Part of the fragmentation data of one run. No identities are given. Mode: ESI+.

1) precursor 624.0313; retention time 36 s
| m/z | Abundance |
| ---: | ---: |
| 331.952 | 1 |
| 351.958 | 2 |
| 393.969 | 3 |
| 413.975 | 2 |
| 415.971 | 2 |
| 455.986 | 2 |
| 475.991 | 3 |
| 477.988 | 4 |
| 540.005 | 12 |
| 541.007 | 1 |
| 558.015 | 4 |
| 622.029 | 100 |
| 624.031 | 2 |

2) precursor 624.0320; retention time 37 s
| m/z | Abundance |
| ---: | ---: |
| 289.942 | 1 |
| 331.952 | 2 |
| 351.958 | 1 |
| 393.969 | 3 |
| 413.975 | 2 |
| 415.971 | 2 |
| 455.985 | 3 |
| 475.992 | 3 |
| 477.987 | 5 |
| 540.004 | 12 |
| 541.005 | 1 |
| 558.016 | 4 |
| 622.029 | 100 |
| 624.030 | 2 |

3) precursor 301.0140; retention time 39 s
| m/z | Abundance |
| ---: | ---: |
| 107.059 | 14 |
| 108.067 | 23 |
| 129.102 | 7 |
| 159.078 | 8 |
| 170.073 | 5 |
| 185.081 | 70 |
| 186.089 | 100 |
| 187.092 | 18 |
| 204.031 | 24 |
| 206.030 | 6 |
| 219.041 | 17 |
| 221.058 | 82 |
| 222.061 | 12 |
| 223.056 | 17 |

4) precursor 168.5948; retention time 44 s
| m/z | Abundance |
| ---: | ---: |
| 100.133 | 14 |
| 116.050 | 35 |
| 121.108 | 14 |
| 124.086 | 13 |
| 128.047 | 22 |
| 136.016 | 14 |
| 140.145 | 14 |
| 143.059 | 22 |
| 144.066 | 26 |
| 151.017 | 19 |
| 153.018 | 17 |
| 156.064 | 15 |
| 163.017 | 100 |
| 165.011 | 13 |

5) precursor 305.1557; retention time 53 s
| m/z | Abundance |
| ---: | ---: |
| 86.101 | 10 |
| 114.095 | 16 |
| 127.868 | 13 |
| 130.064 | 10 |
| 130.122 | 16 |
| 136.076 | 11 |
| 146.059 | 23 |
| 175.117 | 23 |
| 179.036 | 63 |
| 186.880 | 10 |
| 191.034 | 27 |
| 228.184 | 11 |
| 247.098 | 31 |
| 305.157 | 100 |

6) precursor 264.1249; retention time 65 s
| m/z | Abundance |
| ---: | ---: |
| 95.060 | 11 |
| 113.985 | 10 |
| 137.068 | 9 |
| 141.101 | 9 |
| 142.077 | 10 |
| 154.942 | 9 |
| 174.023 | 10 |
| 179.036 | 100 |
| 180.037 | 12 |
| 181.034 | 25 |
| 202.905 | 9 |
| 213.052 | 10 |
| 247.097 | 10 |
| 264.122 | 13 |

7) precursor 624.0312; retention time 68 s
| m/z | Abundance |
| ---: | ---: |
| 289.942 | 1 |
| 331.952 | 1 |
| 351.959 | 1 |
| 393.969 | 3 |
| 413.976 | 2 |
| 415.971 | 2 |
| 455.986 | 2 |
| 475.993 | 3 |
| 477.988 | 5 |
| 540.004 | 11 |
| 541.007 | 1 |
| 558.015 | 4 |
| 622.029 | 100 |
| 624.031 | 2 |

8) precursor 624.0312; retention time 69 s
| m/z | Abundance |
| ---: | ---: |
| 331.953 | 2 |
| 351.958 | 1 |
| 393.969 | 3 |
| 413.975 | 2 |
| 415.971 | 2 |
| 455.985 | 2 |
| 475.992 | 2 |
| 477.988 | 5 |
| 540.004 | 11 |
| 541.006 | 2 |
| 558.014 | 3 |
| 622.029 | 100 |
| 624.031 | 2 |

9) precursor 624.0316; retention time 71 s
| m/z | Abundance |
| ---: | ---: |
| 289.943 | 1 |
| 331.953 | 2 |
| 351.958 | 1 |
| 393.969 | 2 |
| 413.975 | 2 |
| 415.970 | 2 |
| 455.986 | 2 |
| 475.992 | 3 |
| 477.988 | 4 |
| 540.004 | 11 |
| 541.007 | 1 |
| 558.014 | 3 |
| 622.029 | 100 |
| 624.030 | 2 |

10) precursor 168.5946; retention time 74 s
| m/z | Abundance |
| ---: | ---: |
| 104.048 | 31 |
| 117.057 | 25 |
| 127.040 | 22 |
| 128.049 | 33 |
| 143.062 | 50 |
| 144.068 | 100 |
| 151.019 | 92 |
| 152.021 | 26 |
| 153.014 | 29 |
| 155.058 | 23 |
| 156.067 | 42 |
| 162.013 | 24 |
| 163.017 | 97 |
| 165.015 | 36 |

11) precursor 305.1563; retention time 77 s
| m/z | Abundance |
| ---: | ---: |
| 111.094 | 5 |
| 130.123 | 36 |
| 138.089 | 6 |
| 143.859 | 5 |
| 144.066 | 7 |
| 157.992 | 6 |
| 164.026 | 9 |
| 165.040 | 5 |
| 173.869 | 5 |
| 179.036 | 100 |
| 191.038 | 7 |
| 198.073 | 5 |
| 247.097 | 40 |
| 305.156 | 31 |

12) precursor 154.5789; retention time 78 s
| m/z | Abundance |
| ---: | ---: |
| 85.041 | 17 |
| 99.021 | 15 |
| 116.049 | 28 |
| 117.057 | 43 |
| 124.006 | 16 |
| 127.040 | 16 |
| 128.048 | 85 |
| 129.051 | 16 |
| 136.005 | 15 |
| 143.062 | 51 |
| 144.067 | 100 |
| 145.071 | 41 |
| 151.017 | 75 |
| 153.014 | 36 |

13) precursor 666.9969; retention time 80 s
| m/z | Abundance |
| ---: | ---: |
| 67.073 | 3 |
| 347.735 | 3 |
| 367.022 | 3 |
| 393.972 | 4 |
| 429.977 | 4 |
| 455.982 | 3 |
| 477.990 | 5 |
| 529.742 | 3 |
| 540.005 | 11 |
| 621.894 | 3 |
| 622.026 | 100 |
| 622.128 | 4 |
| 623.028 | 24 |
| 623.109 | 5 |

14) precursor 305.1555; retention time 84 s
| m/z | Abundance |
| ---: | ---: |
| 113.034 | 8 |
| 116.069 | 9 |
| 126.051 | 8 |
| 154.059 | 7 |
| 155.972 | 8 |
| 167.015 | 9 |
| 175.121 | 8 |
| 179.036 | 13 |
| 225.863 | 9 |
| 230.989 | 8 |
| 242.184 | 8 |
| 246.113 | 8 |
| 247.098 | 11 |
| 305.155 | 100 |

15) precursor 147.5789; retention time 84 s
| m/z | Abundance |
| ---: | ---: |
| 49.947 | 21 |
| 57.028 | 24 |
| 103.036 | 21 |
| 117.059 | 40 |
| 118.056 | 23 |
| 127.039 | 32 |
| 128.047 | 48 |
| 129.053 | 23 |
| 136.011 | 22 |
| 138.007 | 24 |
| 140.025 | 21 |
| 143.059 | 94 |
| 144.068 | 100 |
| 145.076 | 36 |

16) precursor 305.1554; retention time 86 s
| m/z | Abundance |
| ---: | ---: |
| 136.074 | 15 |
| 169.928 | 11 |
| 177.104 | 12 |
| 177.885 | 12 |
| 178.068 | 13 |
| 178.095 | 10 |
| 184.051 | 11 |
| 192.115 | 11 |
| 197.128 | 10 |
| 226.814 | 10 |
| 256.117 | 10 |
| 258.147 | 10 |
| 294.183 | 11 |
| 305.155 | 100 |

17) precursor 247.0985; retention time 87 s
| m/z | Abundance |
| ---: | ---: |
| 116.986 | 10 |
| 118.065 | 32 |
| 136.034 | 10 |
| 142.062 | 17 |
| 144.079 | 25 |
| 145.097 | 10 |
| 146.061 | 100 |
| 149.933 | 10 |
| 157.096 | 11 |
| 176.935 | 20 |
| 185.034 | 11 |
| 188.068 | 21 |
| 194.942 | 12 |
| 202.057 | 10 |

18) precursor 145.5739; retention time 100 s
| m/z | Abundance |
| ---: | ---: |
| 99.027 | 20 |
| 106.077 | 20 |
| 113.036 | 18 |
| 117.055 | 39 |
| 118.055 | 18 |
| 124.086 | 18 |
| 128.050 | 29 |
| 129.057 | 18 |
| 130.028 | 16 |
| 136.008 | 21 |
| 140.996 | 18 |
| 142.058 | 18 |
| 143.057 | 34 |
| 144.068 | 100 |

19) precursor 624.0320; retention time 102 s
| m/z | Abundance |
| ---: | ---: |
| 331.953 | 2 |
| 351.957 | 1 |
| 393.969 | 3 |
| 413.974 | 2 |
| 415.971 | 2 |
| 455.985 | 2 |
| 475.992 | 3 |
| 477.988 | 5 |
| 540.004 | 11 |
| 541.006 | 2 |
| 558.014 | 4 |
| 622.028 | 100 |
| 624.031 | 2 |

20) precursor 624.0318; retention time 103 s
| m/z | Abundance |
| ---: | ---: |
| 331.952 | 2 |
| 351.957 | 1 |
| 393.969 | 3 |
| 413.975 | 2 |
| 415.971 | 2 |
| 455.985 | 3 |
| 475.991 | 3 |
| 477.987 | 5 |
| 540.004 | 13 |
| 541.007 | 2 |
| 558.015 | 4 |
| 622.028 | 100 |
| 624.032 | 2 |

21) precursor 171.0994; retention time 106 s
| m/z | Abundance |
| ---: | ---: |
| 98.101 | 26 |
| 117.053 | 32 |
| 140.004 | 31 |
| 143.061 | 85 |
| 144.066 | 56 |
| 151.019 | 55 |
| 152.023 | 34 |
| 153.014 | 64 |
| 156.068 | 31 |
| 158.152 | 23 |
| 163.018 | 34 |
| 164.020 | 28 |
| 165.015 | 100 |
| 169.079 | 24 |

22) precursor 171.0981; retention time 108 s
| m/z | Abundance |
| ---: | ---: |
| 112.114 | 26 |
| 115.052 | 22 |
| 116.048 | 33 |
| 118.050 | 22 |
| 129.010 | 26 |
| 130.060 | 22 |
| 138.005 | 21 |
| 140.002 | 22 |
| 143.060 | 49 |
| 144.066 | 55 |
| 153.012 | 27 |
| 154.045 | 22 |
| 165.017 | 100 |
| 166.020 | 31 |

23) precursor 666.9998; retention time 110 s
| m/z | Abundance |
| ---: | ---: |
| 136.065 | 3 |
| 203.081 | 3 |
| 247.935 | 3 |
| 353.947 | 4 |
| 415.970 | 4 |
| 457.979 | 6 |
| 477.984 | 5 |
| 540.004 | 11 |
| 558.010 | 4 |
| 602.011 | 4 |
| 622.026 | 100 |
| 623.032 | 20 |
| 624.026 | 5 |
| 628.335 | 4 |

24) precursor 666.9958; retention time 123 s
| m/z | Abundance |
| ---: | ---: |
| 265.069 | 3 |
| 291.941 | 4 |
| 393.969 | 4 |
| 458.011 | 5 |
| 475.989 | 5 |
| 477.991 | 6 |
| 540.002 | 15 |
| 540.998 | 5 |
| 558.015 | 4 |
| 592.305 | 3 |
| 603.015 | 4 |
| 622.027 | 100 |
| 623.026 | 22 |
| 624.034 | 3 |

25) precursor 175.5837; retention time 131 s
| m/z | Abundance |
| ---: | ---: |
| 85.039 | 52 |
| 92.902 | 100 |
| 98.034 | 57 |
| 102.014 | 65 |
| 103.027 | 55 |
| 129.048 | 67 |
| 132.085 | 51 |
| 140.049 | 49 |
| 143.065 | 97 |
| 144.067 | 67 |
| 153.013 | 60 |
| 155.057 | 74 |
| 163.016 | 55 |
| 165.019 | 50 |

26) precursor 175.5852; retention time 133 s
| m/z | Abundance |
| ---: | ---: |
| 85.041 | 75 |
| 88.922 | 38 |
| 98.097 | 57 |
| 114.046 | 36 |
| 133.058 | 38 |
| 138.010 | 39 |
| 139.067 | 67 |
| 144.066 | 38 |
| 151.018 | 56 |
| 160.035 | 42 |
| 162.008 | 43 |
| 162.818 | 43 |
| 163.018 | 100 |
| 165.016 | 39 |

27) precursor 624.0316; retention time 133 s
| m/z | Abundance |
| ---: | ---: |
| 331.952 | 2 |
| 393.969 | 3 |
| 413.975 | 2 |
| 415.971 | 2 |
| 455.985 | 2 |
| 475.992 | 3 |
| 477.987 | 5 |
| 540.005 | 11 |
| 541.006 | 2 |
| 558.015 | 4 |
| 622.029 | 100 |
| 624.031 | 2 |

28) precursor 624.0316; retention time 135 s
| m/z | Abundance |
| ---: | ---: |
| 331.953 | 2 |
| 351.958 | 1 |
| 393.970 | 3 |
| 413.975 | 2 |
| 415.970 | 2 |
| 455.987 | 3 |
| 475.992 | 3 |
| 477.987 | 5 |
| 540.004 | 10 |
| 541.006 | 1 |
| 558.015 | 3 |
| 622.029 | 100 |
| 624.032 | 2 |

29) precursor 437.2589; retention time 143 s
| m/z | Abundance |
| ---: | ---: |
| 97.968 | 31 |
| 112.086 | 54 |
| 115.086 | 32 |
| 129.101 | 100 |
| 136.075 | 31 |
| 141.957 | 38 |
| 155.080 | 31 |
| 225.125 | 32 |
| 226.078 | 33 |
| 253.165 | 88 |
| 258.144 | 38 |
| 324.141 | 30 |
| 371.236 | 43 |
| 399.237 | 72 |

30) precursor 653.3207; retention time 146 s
| m/z | Abundance |
| ---: | ---: |
| 120.080 | 21 |
| 127.049 | 13 |
| 136.840 | 12 |
| 158.087 | 12 |
| 191.089 | 13 |
| 197.134 | 12 |
| 231.113 | 17 |
| 259.107 | 30 |
| 277.119 | 15 |
| 367.022 | 15 |
| 419.690 | 12 |
| 502.608 | 12 |
| 635.303 | 15 |
| 653.321 | 100 |

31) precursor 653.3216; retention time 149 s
| m/z | Abundance |
| ---: | ---: |
| 112.053 | 13 |
| 120.082 | 15 |
| 152.056 | 16 |
| 175.117 | 17 |
| 203.102 | 17 |
| 234.145 | 17 |
| 259.103 | 21 |
| 259.139 | 15 |
| 376.353 | 12 |
| 442.139 | 12 |
| 461.199 | 13 |
| 609.297 | 15 |
| 637.286 | 13 |
| 653.321 | 100 |

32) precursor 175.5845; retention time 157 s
| m/z | Abundance |
| ---: | ---: |
| 85.042 | 43 |
| 98.095 | 35 |
| 103.029 | 37 |
| 128.048 | 30 |
| 140.068 | 21 |
| 143.060 | 51 |
| 144.066 | 100 |
| 151.017 | 47 |
| 155.062 | 31 |
| 157.073 | 27 |
| 163.018 | 83 |
| 164.021 | 33 |
| 165.014 | 47 |
| 169.075 | 31 |

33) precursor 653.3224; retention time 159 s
| m/z | Abundance |
| ---: | ---: |
| 120.081 | 24 |
| 121.084 | 7 |
| 158.091 | 9 |
| 175.118 | 12 |
| 185.090 | 7 |
| 221.130 | 8 |
| 259.108 | 18 |
| 259.139 | 26 |
| 260.117 | 7 |
| 277.109 | 7 |
| 360.148 | 15 |
| 360.180 | 11 |
| 635.310 | 7 |
| 653.321 | 100 |

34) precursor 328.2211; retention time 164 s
| m/z | Abundance |
| ---: | ---: |
| 72.046 | 19 |
| 93.047 | 20 |
| 110.073 | 38 |
| 120.080 | 31 |
| 129.102 | 27 |
| 130.066 | 27 |
| 131.086 | 26 |
| 170.052 | 18 |
| 170.136 | 23 |
| 175.117 | 28 |
| 195.069 | 18 |
| 229.153 | 100 |
| 230.159 | 31 |
| 276.160 | 26 |

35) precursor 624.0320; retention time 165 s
| m/z | Abundance |
| ---: | ---: |
| 289.942 | 1 |
| 331.952 | 2 |
| 351.959 | 1 |
| 393.970 | 4 |
| 413.975 | 2 |
| 415.973 | 2 |
| 455.985 | 2 |
| 475.993 | 3 |
| 477.987 | 5 |
| 540.005 | 12 |
| 541.007 | 2 |
| 558.015 | 4 |
| 622.028 | 100 |
| 624.032 | 2 |

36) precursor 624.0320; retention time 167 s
| m/z | Abundance |
| ---: | ---: |
| 289.942 | 1 |
| 331.953 | 2 |
| 351.958 | 1 |
| 393.969 | 3 |
| 413.976 | 2 |
| 415.971 | 2 |
| 455.986 | 2 |
| 475.993 | 3 |
| 477.988 | 5 |
| 540.004 | 11 |
| 541.008 | 1 |
| 558.015 | 4 |
| 622.028 | 100 |
| 624.032 | 2 |

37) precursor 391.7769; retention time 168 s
| m/z | Abundance |
| ---: | ---: |
| 110.071 | 86 |
| 129.103 | 100 |
| 147.112 | 84 |
| 159.091 | 50 |
| 159.116 | 50 |
| 167.038 | 46 |
| 175.119 | 71 |
| 207.126 | 41 |
| 212.107 | 48 |
| 235.118 | 70 |
| 240.131 | 44 |
| 244.163 | 45 |
| 257.093 | 48 |
| 313.199 | 67 |

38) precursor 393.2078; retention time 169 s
| m/z | Abundance |
| ---: | ---: |
| 110.070 | 6 |
| 120.079 | 10 |
| 129.102 | 9 |
| 136.069 | 8 |
| 166.062 | 4 |
| 172.070 | 4 |
| 173.127 | 6 |
| 186.106 | 4 |
| 209.096 | 4 |
| 216.060 | 4 |
| 217.082 | 4 |
| 228.173 | 4 |
| 308.159 | 4 |
| 393.206 | 100 |

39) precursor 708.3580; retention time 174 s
| m/z | Abundance |
| ---: | ---: |
| 129.102 | 100 |
| 155.081 | 35 |
| 183.150 | 57 |
| 213.087 | 35 |
| 217.080 | 53 |
| 240.133 | 49 |
| 258.109 | 50 |
| 313.185 | 67 |
| 337.142 | 45 |
| 359.151 | 48 |
| 442.231 | 34 |
| 515.255 | 47 |
| 543.281 | 33 |
| 585.813 | 37 |

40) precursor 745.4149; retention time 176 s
| m/z | Abundance |
| ---: | ---: |
| 225.120 | 14 |
| 242.150 | 13 |
| 248.123 | 17 |
| 253.166 | 21 |
| 355.068 | 14 |
| 364.183 | 14 |
| 451.302 | 13 |
| 456.192 | 13 |
| 527.796 | 13 |
| 561.263 | 16 |
| 622.024 | 16 |
| 694.978 | 14 |
| 705.989 | 15 |
| 745.417 | 100 |

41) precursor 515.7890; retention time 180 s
| m/z | Abundance |
| ---: | ---: |
| 129.102 | 55 |
| 143.118 | 85 |
| 169.132 | 56 |
| 173.128 | 100 |
| 175.090 | 26 |
| 185.089 | 27 |
| 197.126 | 52 |
| 200.137 | 25 |
| 234.144 | 27 |
| 254.167 | 28 |
| 262.138 | 26 |
| 326.171 | 33 |
| 397.206 | 41 |
| 416.236 | 28 |

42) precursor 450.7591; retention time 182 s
| m/z | Abundance |
| ---: | ---: |
| 110.072 | 39 |
| 129.102 | 100 |
| 130.047 | 32 |
| 136.076 | 39 |
| 141.097 | 35 |
| 169.097 | 35 |
| 175.122 | 36 |
| 187.108 | 43 |
| 201.124 | 72 |
| 215.102 | 52 |
| 275.171 | 48 |
| 297.155 | 38 |
| 346.207 | 39 |
| 442.274 | 33 |

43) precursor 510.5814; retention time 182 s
| m/z | Abundance |
| ---: | ---: |
| 110.071 | 100 |
| 116.070 | 22 |
| 136.074 | 76 |
| 157.097 | 23 |
| 175.117 | 40 |
| 181.107 | 26 |
| 213.088 | 19 |
| 266.121 | 25 |
| 269.118 | 18 |
| 288.134 | 18 |
| 304.160 | 18 |
| 337.201 | 20 |
| 365.192 | 32 |
| 489.291 | 24 |

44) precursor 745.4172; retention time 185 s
| m/z | Abundance |
| ---: | ---: |
| 115.087 | 6 |
| 129.103 | 7 |
| 173.127 | 6 |
| 181.092 | 7 |
| 211.151 | 4 |
| 253.164 | 16 |
| 358.205 | 4 |
| 399.235 | 11 |
| 481.272 | 5 |
| 571.342 | 5 |
| 617.356 | 7 |
| 618.357 | 5 |
| 700.387 | 5 |
| 745.418 | 100 |

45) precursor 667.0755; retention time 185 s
| m/z | Abundance |
| ---: | ---: |
| 110.070 | 19 |
| 120.081 | 12 |
| 129.101 | 67 |
| 136.072 | 11 |
| 173.127 | 32 |
| 201.124 | 12 |
| 216.104 | 11 |
| 242.182 | 15 |
| 275.122 | 15 |
| 368.114 | 16 |
| 493.753 | 12 |
| 540.007 | 13 |
| 622.025 | 100 |
| 623.030 | 21 |

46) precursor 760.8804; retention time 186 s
| m/z | Abundance |
| ---: | ---: |
| 141.103 | 43 |
| 213.085 | 59 |
| 240.133 | 81 |
| 241.080 | 48 |
| 259.088 | 48 |
| 311.170 | 51 |
| 342.129 | 100 |
| 360.139 | 71 |
| 408.227 | 45 |
| 413.162 | 80 |
| 414.166 | 63 |
| 444.246 | 39 |
| 541.297 | 84 |
| 545.793 | 59 |

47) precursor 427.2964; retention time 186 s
| m/z | Abundance |
| ---: | ---: |
| 120.080 | 35 |
| 129.101 | 100 |
| 130.087 | 25 |
| 136.076 | 25 |
| 143.118 | 58 |
| 147.112 | 52 |
| 171.112 | 30 |
| 172.118 | 16 |
| 175.118 | 15 |
| 183.150 | 48 |
| 211.144 | 24 |
| 256.164 | 16 |
| 260.196 | 16 |
| 357.247 | 54 |

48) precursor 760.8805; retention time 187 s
| m/z | Abundance |
| ---: | ---: |
| 169.097 | 58 |
| 213.088 | 36 |
| 240.133 | 73 |
| 241.081 | 40 |
| 259.090 | 29 |
| 316.109 | 31 |
| 342.130 | 100 |
| 360.143 | 42 |
| 413.164 | 76 |
| 414.164 | 26 |
| 431.174 | 27 |
| 444.244 | 31 |
| 612.335 | 43 |
| 613.332 | 27 |

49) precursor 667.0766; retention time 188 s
| m/z | Abundance |
| ---: | ---: |
| 102.055 | 10 |
| 110.071 | 43 |
| 129.102 | 100 |
| 148.060 | 16 |
| 173.127 | 33 |
| 187.143 | 9 |
| 201.124 | 13 |
| 242.185 | 13 |
| 244.090 | 11 |
| 253.090 | 12 |
| 350.106 | 8 |
| 368.118 | 14 |
| 505.175 | 9 |
| 622.025 | 31 |

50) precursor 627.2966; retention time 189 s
| m/z | Abundance |
| ---: | ---: |
| 129.101 | 21 |
| 157.060 | 26 |
| 166.086 | 33 |
| 175.070 | 19 |
| 183.113 | 18 |
| 229.101 | 19 |
| 244.089 | 37 |
| 251.097 | 19 |
| 253.117 | 36 |
| 270.142 | 28 |
| 305.111 | 17 |
| 357.177 | 16 |
| 624.035 | 100 |
| 625.036 | 23 |

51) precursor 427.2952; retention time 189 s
| m/z | Abundance |
| ---: | ---: |
| 110.070 | 52 |
| 120.080 | 47 |
| 124.111 | 24 |
| 129.102 | 75 |
| 130.088 | 31 |
| 136.077 | 26 |
| 140.084 | 27 |
| 169.132 | 100 |
| 199.107 | 27 |
| 217.134 | 67 |
| 226.120 | 24 |
| 228.169 | 24 |
| 256.171 | 24 |
| 357.250 | 31 |

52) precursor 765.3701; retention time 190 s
| m/z | Abundance |
| ---: | ---: |
| 110.071 | 68 |
| 175.117 | 40 |
| 209.104 | 71 |
| 266.122 | 30 |
| 337.197 | 81 |
| 365.192 | 54 |
| 408.235 | 36 |
| 436.228 | 34 |
| 488.282 | 40 |
| 651.802 | 45 |
| 652.310 | 32 |
| 652.805 | 28 |
| 745.380 | 29 |
| 765.368 | 100 |

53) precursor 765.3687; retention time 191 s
| m/z | Abundance |
| ---: | ---: |
| 110.071 | 90 |
| 175.117 | 42 |
| 181.109 | 47 |
| 209.103 | 45 |
| 337.197 | 66 |
| 365.191 | 50 |
| 408.235 | 51 |
| 436.229 | 42 |
| 488.279 | 24 |
| 622.291 | 34 |
| 651.804 | 36 |
| 652.305 | 33 |
| 652.805 | 23 |
| 765.367 | 100 |

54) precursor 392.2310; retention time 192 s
| m/z | Abundance |
| ---: | ---: |
| 120.081 | 35 |
| 121.087 | 12 |
| 127.086 | 20 |
| 129.102 | 100 |
| 130.089 | 21 |
| 147.112 | 15 |
| 155.081 | 19 |
| 175.120 | 15 |
| 197.160 | 17 |
| 226.152 | 22 |
| 233.163 | 16 |
| 260.199 | 13 |
| 311.170 | 13 |
| 335.133 | 15 |

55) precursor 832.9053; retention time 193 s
| m/z | Abundance |
| ---: | ---: |
| 155.083 | 41 |
| 159.089 | 24 |
| 210.109 | 45 |
| 268.164 | 65 |
| 339.236 | 23 |
| 411.736 | 23 |
| 436.252 | 24 |
| 482.257 | 57 |
| 492.246 | 24 |
| 551.277 | 29 |
| 814.385 | 100 |
| 815.387 | 41 |
| 829.024 | 23 |
| 832.914 | 62 |

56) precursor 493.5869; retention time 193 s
| m/z | Abundance |
| ---: | ---: |
| 110.072 | 14 |
| 119.049 | 17 |
| 120.079 | 19 |
| 129.100 | 36 |
| 130.088 | 11 |
| 136.075 | 100 |
| 137.077 | 11 |
| 147.114 | 10 |
| 159.111 | 31 |
| 173.127 | 20 |
| 178.083 | 12 |
| 187.106 | 18 |
| 226.116 | 11 |
| 234.143 | 15 |

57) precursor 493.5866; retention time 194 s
| m/z | Abundance |
| ---: | ---: |
| 110.071 | 37 |
| 120.079 | 26 |
| 129.102 | 56 |
| 136.075 | 100 |
| 159.113 | 45 |
| 167.081 | 29 |
| 169.136 | 22 |
| 173.128 | 58 |
| 195.115 | 26 |
| 199.107 | 27 |
| 201.125 | 20 |
| 212.103 | 32 |
| 226.118 | 24 |
| 234.145 | 28 |

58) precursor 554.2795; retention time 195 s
| m/z | Abundance |
| ---: | ---: |
| 102.053 | 42 |
| 114.054 | 44 |
| 129.063 | 33 |
| 129.102 | 96 |
| 157.133 | 55 |
| 183.150 | 33 |
| 185.127 | 100 |
| 187.107 | 34 |
| 199.068 | 31 |
| 230.149 | 35 |
| 276.155 | 34 |
| 341.185 | 36 |
| 358.126 | 38 |
| 407.153 | 35 |

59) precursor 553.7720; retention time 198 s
| m/z | Abundance |
| ---: | ---: |
| 102.055 | 37 |
| 114.054 | 20 |
| 129.102 | 100 |
| 130.086 | 23 |
| 155.079 | 16 |
| 212.137 | 19 |
| 213.087 | 16 |
| 219.077 | 18 |
| 227.067 | 18 |
| 230.148 | 28 |
| 245.077 | 28 |
| 341.179 | 15 |
| 358.120 | 21 |
| 489.336 | 15 |

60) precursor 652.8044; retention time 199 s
| m/z | Abundance |
| ---: | ---: |
| 129.102 | 100 |
| 130.086 | 27 |
| 147.112 | 22 |
| 178.090 | 16 |
| 184.105 | 19 |
| 185.098 | 17 |
| 209.090 | 19 |
| 213.084 | 41 |
| 226.118 | 35 |
| 258.147 | 18 |
| 332.130 | 16 |
| 447.152 | 16 |
| 544.205 | 30 |
| 652.805 | 25 |

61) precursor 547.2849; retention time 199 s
| m/z | Abundance |
| ---: | ---: |
| 120.078 | 50 |
| 129.102 | 47 |
| 155.080 | 100 |
| 172.106 | 29 |
| 173.126 | 31 |
| 189.122 | 27 |
| 212.101 | 66 |
| 254.148 | 58 |
| 255.148 | 36 |
| 283.176 | 43 |
| 343.196 | 54 |
| 359.168 | 36 |
| 430.244 | 62 |
| 458.242 | 54 |

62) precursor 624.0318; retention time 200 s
| m/z | Abundance |
| ---: | ---: |
| 289.941 | 1 |
| 331.952 | 2 |
| 351.959 | 1 |
| 393.969 | 3 |
| 413.975 | 2 |
| 415.970 | 2 |
| 455.987 | 2 |
| 475.991 | 3 |
| 477.987 | 5 |
| 540.005 | 11 |
| 541.007 | 2 |
| 558.015 | 4 |
| 622.029 | 100 |
| 624.033 | 2 |

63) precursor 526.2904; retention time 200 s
| m/z | Abundance |
| ---: | ---: |
| 129.102 | 87 |
| 147.112 | 33 |
| 185.092 | 18 |
| 185.162 | 17 |
| 187.106 | 16 |
| 189.086 | 30 |
| 197.164 | 24 |
| 217.080 | 24 |
| 226.153 | 19 |
| 244.165 | 100 |
| 272.085 | 21 |
| 290.097 | 25 |
| 304.107 | 20 |
| 389.170 | 16 |

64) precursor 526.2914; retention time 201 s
| m/z | Abundance |
| ---: | ---: |
| 129.101 | 55 |
| 130.085 | 22 |
| 147.112 | 47 |
| 175.070 | 19 |
| 187.107 | 18 |
| 189.087 | 16 |
| 197.166 | 22 |
| 215.141 | 15 |
| 217.083 | 22 |
| 243.132 | 16 |
| 244.165 | 100 |
| 245.170 | 15 |
| 272.086 | 22 |
| 357.247 | 17 |

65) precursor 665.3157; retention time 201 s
| m/z | Abundance |
| ---: | ---: |
| 110.070 | 38 |
| 129.102 | 65 |
| 129.123 | 15 |
| 136.075 | 83 |
| 197.165 | 22 |
| 231.125 | 15 |
| 251.100 | 18 |
| 423.216 | 18 |
| 533.237 | 20 |
| 539.996 | 22 |
| 565.271 | 16 |
| 603.797 | 18 |
| 622.027 | 100 |
| 628.333 | 15 |

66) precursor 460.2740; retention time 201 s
| m/z | Abundance |
| ---: | ---: |
| 129.102 | 100 |
| 130.063 | 37 |
| 130.085 | 40 |
| 140.072 | 40 |
| 147.113 | 62 |
| 171.115 | 39 |
| 173.091 | 50 |
| 175.108 | 45 |
| 185.090 | 40 |
| 187.149 | 73 |
| 215.137 | 47 |
| 239.147 | 36 |
| 248.159 | 38 |
| 256.163 | 40 |

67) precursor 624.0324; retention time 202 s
| m/z | Abundance |
| ---: | ---: |
| 289.941 | 1 |
| 331.954 | 1 |
| 351.959 | 1 |
| 393.969 | 2 |
| 413.976 | 2 |
| 415.971 | 2 |
| 455.985 | 3 |
| 475.992 | 3 |
| 477.988 | 4 |
| 540.005 | 11 |
| 541.007 | 1 |
| 558.014 | 4 |
| 622.029 | 100 |
| 624.032 | 2 |

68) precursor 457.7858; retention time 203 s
| m/z | Abundance |
| ---: | ---: |
| 120.081 | 37 |
| 129.102 | 100 |
| 136.074 | 40 |
| 140.070 | 56 |
| 143.118 | 37 |
| 147.113 | 47 |
| 171.111 | 74 |
| 173.127 | 37 |
| 184.109 | 46 |
| 201.120 | 42 |
| 212.102 | 63 |
| 260.197 | 73 |
| 311.169 | 36 |
| 327.199 | 39 |

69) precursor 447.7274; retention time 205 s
| m/z | Abundance |
| ---: | ---: |
| 120.080 | 100 |
| 129.102 | 32 |
| 133.029 | 28 |
| 141.104 | 25 |
| 150.056 | 26 |
| 155.082 | 36 |
| 159.093 | 25 |
| 159.112 | 24 |
| 186.123 | 41 |
| 187.109 | 23 |
| 200.139 | 29 |
| 226.115 | 25 |
| 264.103 | 23 |
| 429.220 | 25 |

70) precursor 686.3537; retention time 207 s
| m/z | Abundance |
| ---: | ---: |
| 129.102 | 21 |
| 140.071 | 16 |
| 183.149 | 100 |
| 203.102 | 50 |
| 211.144 | 33 |
| 216.094 | 11 |
| 217.078 | 17 |
| 219.135 | 11 |
| 227.102 | 11 |
| 231.096 | 29 |
| 328.149 | 13 |
| 355.200 | 13 |
| 466.734 | 17 |
| 571.303 | 23 |

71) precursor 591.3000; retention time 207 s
| m/z | Abundance |
| ---: | ---: |
| 110.072 | 8 |
| 120.081 | 10 |
| 136.075 | 12 |
| 171.075 | 12 |
| 195.113 | 9 |
| 213.088 | 8 |
| 226.115 | 10 |
| 307.001 | 100 |
| 308.003 | 7 |
| 308.998 | 26 |
| 309.994 | 7 |
| 359.168 | 6 |
| 369.185 | 6 |
| 526.279 | 7 |

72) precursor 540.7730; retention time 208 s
| m/z | Abundance |
| ---: | ---: |
| 113.070 | 29 |
| 129.103 | 96 |
| 136.075 | 35 |
| 141.104 | 27 |
| 143.081 | 32 |
| 171.110 | 35 |
| 185.091 | 30 |
| 199.105 | 35 |
| 207.112 | 32 |
| 213.084 | 47 |
| 226.155 | 100 |
| 240.134 | 32 |
| 284.124 | 78 |
| 471.325 | 29 |

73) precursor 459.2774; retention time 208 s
| m/z | Abundance |
| ---: | ---: |
| 110.070 | 46 |
| 120.080 | 44 |
| 129.103 | 72 |
| 133.086 | 28 |
| 136.076 | 100 |
| 141.106 | 26 |
| 155.078 | 28 |
| 173.127 | 27 |
| 186.125 | 27 |
| 187.107 | 25 |
| 213.157 | 26 |
| 294.143 | 30 |
| 344.158 | 25 |
| 442.186 | 26 |

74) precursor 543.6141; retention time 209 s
| m/z | Abundance |
| ---: | ---: |
| 129.102 | 63 |
| 147.111 | 27 |
| 171.078 | 17 |
| 173.054 | 20 |
| 183.112 | 26 |
| 185.091 | 31 |
| 201.123 | 21 |
| 213.086 | 98 |
| 226.155 | 100 |
| 246.180 | 23 |
| 284.124 | 65 |
| 355.200 | 18 |
| 383.189 | 26 |
| 471.327 | 38 |

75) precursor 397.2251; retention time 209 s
| m/z | Abundance |
| ---: | ---: |
| 110.070 | 30 |
| 120.081 | 100 |
| 129.101 | 54 |
| 130.085 | 23 |
| 139.087 | 28 |
| 147.112 | 53 |
| 159.089 | 32 |
| 171.110 | 44 |
| 173.130 | 26 |
| 181.098 | 40 |
| 199.107 | 29 |
| 207.112 | 50 |
| 248.159 | 55 |
| 349.214 | 27 |

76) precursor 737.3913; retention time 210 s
| m/z | Abundance |
| ---: | ---: |
| 129.102 | 82 |
| 186.123 | 23 |
| 226.153 | 20 |
| 244.164 | 100 |
| 245.169 | 22 |
| 283.139 | 23 |
| 301.153 | 32 |
| 357.245 | 19 |
| 396.222 | 39 |
| 414.232 | 60 |
| 415.233 | 19 |
| 456.315 | 16 |
| 513.302 | 24 |
| 737.389 | 73 |

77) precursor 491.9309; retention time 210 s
| m/z | Abundance |
| ---: | ---: |
| 129.102 | 67 |
| 130.086 | 14 |
| 147.113 | 31 |
| 186.123 | 14 |
| 187.107 | 19 |
| 226.154 | 16 |
| 244.165 | 100 |
| 272.086 | 13 |
| 283.139 | 22 |
| 290.098 | 25 |
| 301.149 | 14 |
| 370.170 | 14 |
| 396.223 | 16 |
| 414.233 | 25 |

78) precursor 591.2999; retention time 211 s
| m/z | Abundance |
| ---: | ---: |
| 110.070 | 9 |
| 120.081 | 5 |
| 129.103 | 8 |
| 136.072 | 5 |
| 171.077 | 5 |
| 195.111 | 5 |
| 215.086 | 5 |
| 226.117 | 5 |
| 244.163 | 4 |
| 307.002 | 100 |
| 308.005 | 20 |
| 308.999 | 27 |
| 309.998 | 4 |
| 323.167 | 7 |

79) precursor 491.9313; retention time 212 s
| m/z | Abundance |
| ---: | ---: |
| 102.055 | 13 |
| 129.102 | 64 |
| 147.112 | 32 |
| 157.061 | 15 |
| 186.123 | 14 |
| 187.107 | 15 |
| 244.165 | 100 |
| 272.086 | 15 |
| 283.139 | 19 |
| 290.098 | 28 |
| 301.150 | 21 |
| 370.171 | 14 |
| 396.222 | 18 |
| 414.234 | 25 |

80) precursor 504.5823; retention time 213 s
| m/z | Abundance |
| ---: | ---: |
| 102.055 | 25 |
| 114.055 | 13 |
| 129.102 | 100 |
| 130.087 | 16 |
| 136.076 | 28 |
| 167.079 | 15 |
| 171.076 | 36 |
| 199.067 | 17 |
| 217.082 | 17 |
| 219.079 | 43 |
| 230.149 | 26 |
| 245.075 | 27 |
| 310.174 | 18 |
| 424.216 | 14 |

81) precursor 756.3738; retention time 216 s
| m/z | Abundance |
| ---: | ---: |
| 102.053 | 28 |
| 114.053 | 26 |
| 129.102 | 100 |
| 147.111 | 39 |
| 156.010 | 34 |
| 185.090 | 31 |
| 226.120 | 33 |
| 243.097 | 35 |
| 245.077 | 35 |
| 285.017 | 31 |
| 358.124 | 47 |
| 424.217 | 40 |
| 665.389 | 28 |
| 756.368 | 48 |

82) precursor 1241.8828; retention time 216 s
| m/z | Abundance |
| ---: | ---: |
| 129.102 | 100 |
| 183.148 | 9 |
| 200.102 | 9 |
| 213.085 | 12 |
| 226.118 | 27 |
| 240.136 | 9 |
| 244.129 | 37 |
| 355.160 | 19 |
| 373.172 | 13 |
| 470.224 | 10 |
| 491.206 | 12 |
| 619.303 | 9 |
| 1215.657 | 8 |
| 1241.880 | 100 |

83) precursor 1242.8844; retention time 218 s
| m/z | Abundance |
| ---: | ---: |
| 129.102 | 100 |
| 226.118 | 32 |
| 240.130 | 17 |
| 244.129 | 22 |
| 295.174 | 15 |
| 355.166 | 36 |
| 369.135 | 15 |
| 373.169 | 20 |
| 415.160 | 14 |
| 585.244 | 16 |
| 773.714 | 13 |
| 1020.216 | 12 |
| 1241.092 | 27 |
| 1241.142 | 22 |

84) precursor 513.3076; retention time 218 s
| m/z | Abundance |
| ---: | ---: |
| 110.070 | 54 |
| 129.101 | 72 |
| 136.075 | 85 |
| 143.117 | 62 |
| 159.090 | 85 |
| 169.133 | 67 |
| 171.111 | 76 |
| 175.117 | 100 |
| 197.125 | 56 |
| 226.156 | 43 |
| 228.134 | 95 |
| 240.135 | 52 |
| 411.236 | 55 |
| 428.260 | 74 |

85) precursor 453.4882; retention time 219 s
| m/z | Abundance |
| ---: | ---: |
| 114.092 | 23 |
| 119.048 | 21 |
| 124.075 | 27 |
| 129.103 | 52 |
| 136.075 | 100 |
| 147.114 | 34 |
| 159.091 | 64 |
| 159.112 | 54 |
| 204.136 | 24 |
| 209.091 | 26 |
| 216.097 | 24 |
| 216.134 | 29 |
| 248.157 | 25 |
| 385.148 | 27 |

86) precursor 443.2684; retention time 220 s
| m/z | Abundance |
| ---: | ---: |
| 129.102 | 100 |
| 140.071 | 46 |
| 143.117 | 60 |
| 147.112 | 26 |
| 157.097 | 20 |
| 171.112 | 55 |
| 173.128 | 38 |
| 184.108 | 25 |
| 212.103 | 45 |
| 228.133 | 26 |
| 242.185 | 21 |
| 262.139 | 50 |
| 382.207 | 33 |
| 432.243 | 22 |

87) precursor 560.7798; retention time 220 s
| m/z | Abundance |
| ---: | ---: |
| 102.055 | 43 |
| 114.054 | 34 |
| 129.101 | 100 |
| 144.100 | 29 |
| 161.128 | 46 |
| 219.079 | 34 |
| 230.149 | 61 |
| 243.098 | 24 |
| 245.077 | 63 |
| 274.211 | 25 |
| 343.231 | 29 |
| 358.120 | 34 |
| 402.304 | 23 |
| 503.351 | 29 |

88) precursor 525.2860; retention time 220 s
| m/z | Abundance |
| ---: | ---: |
| 110.070 | 12 |
| 120.081 | 24 |
| 129.103 | 12 |
| 136.073 | 11 |
| 141.104 | 6 |
| 143.115 | 12 |
| 169.095 | 6 |
| 169.133 | 12 |
| 180.077 | 6 |
| 187.082 | 6 |
| 197.129 | 15 |
| 243.105 | 6 |
| 391.192 | 5 |
| 525.286 | 100 |

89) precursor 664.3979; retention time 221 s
| m/z | Abundance |
| ---: | ---: |
| 129.102 | 79 |
| 140.071 | 24 |
| 171.111 | 25 |
| 173.126 | 25 |
| 185.090 | 34 |
| 202.118 | 32 |
| 212.103 | 54 |
| 294.142 | 34 |
| 312.157 | 23 |
| 327.203 | 29 |
| 561.338 | 23 |
| 602.032 | 27 |
| 622.028 | 100 |
| 656.388 | 23 |

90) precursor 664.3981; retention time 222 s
| m/z | Abundance |
| ---: | ---: |
| 110.069 | 24 |
| 120.080 | 12 |
| 129.102 | 32 |
| 136.078 | 14 |
| 159.092 | 14 |
| 171.117 | 12 |
| 173.128 | 12 |
| 185.169 | 16 |
| 212.106 | 17 |
| 240.138 | 14 |
| 331.170 | 12 |
| 569.318 | 13 |
| 602.022 | 12 |
| 622.026 | 100 |

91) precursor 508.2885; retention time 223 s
| m/z | Abundance |
| ---: | ---: |
| 127.087 | 11 |
| 136.076 | 9 |
| 142.086 | 17 |
| 147.111 | 13 |
| 158.090 | 10 |
| 159.092 | 11 |
| 169.097 | 10 |
| 175.118 | 9 |
| 185.127 | 10 |
| 186.085 | 13 |
| 187.107 | 100 |
| 215.102 | 13 |
| 257.124 | 24 |
| 361.240 | 10 |

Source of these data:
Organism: Homo sapiens
Instrument: maXis
Material: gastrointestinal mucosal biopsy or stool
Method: aqueous extract, maXis
Project: Human dataset
Repository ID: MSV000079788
